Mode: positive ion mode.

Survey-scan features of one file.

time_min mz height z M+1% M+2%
19.15 149.041 9.8e0 - - -
19.15 129.963 6.2e0 - - -
19.15 151.948 2.0e0 - - -
19.17 140.983 5.1e0 - - -
19.18 114.076 7.1e0 - - -
19.18 100.922 6.1e0 - - -
19.19 410.784 2.0e0 - - -
19.21 111.022 9.1e0 - - -
19.22 139.976 1.2e1 - - -
19.22 151.944 7.1e0 - - -
19.23 105.959 6.1e0 - - -
19.23 101.965 5.7e0 - - -
19.23 308.866 2.0e0 - - -
19.24 126.935 1.2e1 - - -
19.26 114.962 1.0e1 - - -
19.28 130.969 4.5e1 - - -
19.28 119.055 3.0e0 - - -
19.28 308.866 2.0e0 - - -
19.29 153.953 5.1e0 - - -
19.29 147.936 3.0e0 - - -
19.30 134.958 2.0e0 - - -
19.32 109.964 3.0e0 - - -
19.34 260.866 3.0e0 - - -
19.34 186.956 2.1e1 - - -
19.35 512.832 6.1e0 - - -
19.39 151.952 8.1e0 - - -
19.40 128.946 3.2e1 - - -
19.40 101.934 3.0e0 - - -
19.40 149.953 7.5e0 - - -
19.40 115.942 4.1e0 - - -
19.41 114.993 6.1e0 - - -
19.42 129.956 2.0e0 - - -
19.43 117.935 3.4e1 - - -
19.45 102.086 4.1e0 - - -
